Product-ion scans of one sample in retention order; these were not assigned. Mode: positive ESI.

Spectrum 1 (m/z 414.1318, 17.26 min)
idx	MZ	Abundance
1	105.0686	46
2	297.0739	42
3	341.2817	999
4	342.2848	322
5	343.2851	46
6	359.2920	450
7	360.2958	168
8	396.1206	332
9	397.1278	106
10	414.1308	148

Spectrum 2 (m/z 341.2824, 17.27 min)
idx	MZ	Abundance
1	91.0433	103
2	105.0749	75
3	109.0970	81
4	142.0746	73
5	173.0547	68
6	285.2161	56
7	289.2448	53
8	302.1065	69
9	309.0954	54
10	341.2827	999

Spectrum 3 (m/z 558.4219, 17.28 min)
idx	MZ	Abundance
1	117.0883	260
2	291.2227	107
3	309.2214	115
4	406.1067	116
5	418.1086	284
6	436.1161	288
7	454.1275	999
8	455.1282	435
9	539.3940	97
10	541.3925	387

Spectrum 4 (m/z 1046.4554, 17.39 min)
idx	MZ	Abundance
1	285.0775	237
2	286.0736	41
3	297.0688	71
4	301.0692	179
5	313.0682	76
6	597.1395	999
7	598.1409	433
8	599.1448	104
9	599.4064	82
10	600.3911	39

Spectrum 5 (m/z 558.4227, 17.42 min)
idx	MZ	Abundance
1	117.0909	504
2	279.0634	104
3	291.2119	201
4	297.0746	999
5	298.0793	808
6	367.2679	130
7	539.3890	126
8	541.3946	848
9	542.4020	202
10	558.4164	408

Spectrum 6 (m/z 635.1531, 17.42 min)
idx	MZ	Abundance
1	279.0842	22
2	307.0557	189
3	319.0613	28
4	330.1040	21
5	356.1225	24
6	379.3255	85
7	603.1299	228
8	604.1317	53
9	617.1721	22
10	635.1532	999

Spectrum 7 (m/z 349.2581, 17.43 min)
idx	MZ	Abundance
1	91.0484	54
2	105.0331	64
3	113.0833	70
4	118.0608	54
5	137.0421	62
6	287.0755	87
7	315.2449	61
8	330.1136	999
9	330.6538	58
10	331.1215	368

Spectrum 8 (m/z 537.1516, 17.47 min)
idx	MZ	Abundance
1	103.0611	494
2	267.0646	425
3	297.0750	950
4	439.3305	531
5	499.4026	487
6	500.3779	487
7	517.3994	999
8	518.4010	443
9	535.1797	600
10	535.3272	562

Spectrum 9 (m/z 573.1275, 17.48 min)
idx	MZ	Abundance
1	271.0439	98
2	275.1030	124
3	278.0997	95
4	297.0774	562
5	298.0742	118
6	315.0311	999
7	316.0324	140
8	317.0309	106
9	371.2242	198
10	451.2047	95

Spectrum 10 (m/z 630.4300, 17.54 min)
idx	MZ	Abundance
1	98.0946	31
2	396.3251	130
3	442.3318	62
4	517.3729	47
5	571.3884	514
6	572.3904	187
7	573.3918	43
8	580.3922	68
9	611.1422	41
10	630.4291	999

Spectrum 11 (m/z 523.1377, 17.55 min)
idx	MZ	Abundance
1	145.0990	63
2	240.0795	399
3	266.0602	575
4	267.0533	75
5	284.0659	999
6	285.0706	144
7	289.0830	60
8	355.2654	144
9	520.1871	224
10	521.3250	65

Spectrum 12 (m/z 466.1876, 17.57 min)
idx	MZ	Abundance
1	106.0585	169
2	266.1378	999
3	311.0850	77
4	321.2520	89
5	374.1121	87
6	405.1064	78
7	414.2945	80
8	428.3535	120
9	436.1162	140
10	451.3258	118

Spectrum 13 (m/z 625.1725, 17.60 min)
idx	MZ	Abundance
1	297.0751	998
2	298.0816	105
3	329.1026	999
4	330.1069	288
5	370.1379	193
6	371.1308	198
7	380.3257	112
8	381.3261	130
9	622.4562	320
10	623.4544	150

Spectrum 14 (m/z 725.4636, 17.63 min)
idx	MZ	Abundance
1	333.1934	109
2	335.2189	83
3	363.2507	101
4	369.1290	68
5	370.1266	83
6	391.1214	78
7	396.3198	417
8	397.3205	174
9	722.3145	77
10	725.4601	999

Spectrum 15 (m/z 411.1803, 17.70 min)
idx	MZ	Abundance
1	173.0606	160
2	201.0602	24
3	253.0861	260
4	254.0858	48
5	271.0961	999
6	272.0997	141
7	282.2703	28
8	351.1573	33
9	393.1682	35
10	411.1800	36

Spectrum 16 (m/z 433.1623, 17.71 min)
idx	MZ	Abundance
1	107.0805	22
2	293.0767	400
3	294.0788	80
4	367.1204	32
5	395.2876	19
6	413.3191	34
7	415.2732	43
8	416.2700	25
9	431.3124	23
10	433.1615	999

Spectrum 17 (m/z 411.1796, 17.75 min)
idx	MZ	Abundance
1	173.0612	291
2	174.0629	60
3	201.0597	35
4	253.0854	270
5	254.0876	54
6	271.0967	999
7	272.0977	178
8	351.1565	26
9	393.1651	78
10	411.1776	27

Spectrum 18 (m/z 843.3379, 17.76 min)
idx	MZ	Abundance
1	293.0793	399
2	294.0824	227
3	295.0832	27
4	411.1700	17
5	433.1616	999
6	433.7291	16
7	433.9370	15
8	434.1654	845
9	435.1697	139
10	436.1683	33

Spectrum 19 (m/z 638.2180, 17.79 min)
idx	MZ	Abundance
1	98.0986	121
2	324.1617	109
3	339.1152	151
4	356.1258	999
5	380.3258	161
6	399.1445	161
7	400.1469	154
8	636.1682	138
9	636.3802	105
10	638.2100	739

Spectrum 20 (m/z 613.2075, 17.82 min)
idx	MZ	Abundance
1	313.0718	258
2	328.0954	999
3	353.1050	189
4	354.1108	205
5	356.0949	714
6	452.1109	951
7	453.1116	464
8	551.1625	400
9	557.4084	289
10	593.1883	461

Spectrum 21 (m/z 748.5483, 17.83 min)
idx	MZ	Abundance
1	293.0859	278
2	379.2416	210
3	403.0964	206
4	423.2901	208
5	433.1636	265
6	435.1467	518
7	436.1381	240
8	731.5103	999
9	732.5157	350
10	733.5203	190

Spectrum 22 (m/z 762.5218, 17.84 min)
idx	MZ	Abundance
1	293.0848	350
2	297.0877	244
3	357.0894	242
4	433.1588	559
5	434.1671	306
6	441.0979	295
7	447.1570	159
8	746.4632	168
9	760.5900	186
10	762.5112	999

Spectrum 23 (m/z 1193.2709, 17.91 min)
idx	MZ	Abundance
1	285.0750	149
2	297.0764	250
3	301.0699	422
4	313.0702	386
5	314.0764	87
6	579.1258	87
7	597.1370	999
8	598.1418	405
9	599.1464	97
10	1193.2690	141

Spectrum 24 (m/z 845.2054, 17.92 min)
idx	MZ	Abundance
1	314.0659	727
2	383.1213	966
3	419.3172	662
4	423.1267	760
5	424.1106	727
6	509.1506	695
7	597.1554	619
8	598.1302	662
9	599.1227	749
10	619.1110	999

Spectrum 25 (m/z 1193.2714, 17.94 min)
idx	MZ	Abundance
1	285.0772	156
2	297.0732	219
3	301.0698	415
4	302.0743	88
5	313.0702	471
6	579.1281	75
7	597.1384	999
8	598.1424	358
9	599.1466	110
10	1193.2744	168

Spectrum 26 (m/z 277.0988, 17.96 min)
idx	MZ	Abundance
1	91.0360	24
2	99.9815	25
3	131.0869	22
4	190.0658	20
5	204.0729	26
6	204.1510	20
7	216.2165	19
8	259.0860	330
9	260.0937	27
10	277.0986	999

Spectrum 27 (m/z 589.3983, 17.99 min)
idx	MZ	Abundance
1	98.0947	33
2	410.1095	33
3	442.3281	122
4	443.3333	56
5	517.3794	75
6	559.3912	205
7	560.3920	109
8	571.3981	79
9	572.3849	49
10	589.3948	999

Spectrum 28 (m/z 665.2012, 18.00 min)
idx	MZ	Abundance
1	390.1043	75
2	393.0876	70
3	407.1109	75
4	433.1302	78
5	637.2289	89
6	647.1800	70
7	649.2233	83
8	662.1914	258
9	663.1985	190
10	665.2051	999

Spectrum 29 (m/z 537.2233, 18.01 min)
idx	MZ	Abundance
1	499.3884	999
2	500.3931	324
3	517.0834	188
4	517.4064	579
5	518.0992	126
6	518.3987	185
7	519.2088	114
8	535.1107	192
9	535.4051	161
10	537.2206	911

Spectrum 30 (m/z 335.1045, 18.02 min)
idx	MZ	Abundance
1	105.0667	32
2	130.0364	54
3	137.0541	34
4	248.0173	37
5	248.0932	54
6	275.0754	74
7	301.2249	72
8	303.0766	999
9	304.0770	243
10	335.1002	924

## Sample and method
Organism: Bacteria (unidentified marine isolate)
Instrument: micrOTOF-Q II
Insecticidal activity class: B
Extract: ethyl acetate
Material: bacterial culture extract
Medium: A1 liquid medium
Method: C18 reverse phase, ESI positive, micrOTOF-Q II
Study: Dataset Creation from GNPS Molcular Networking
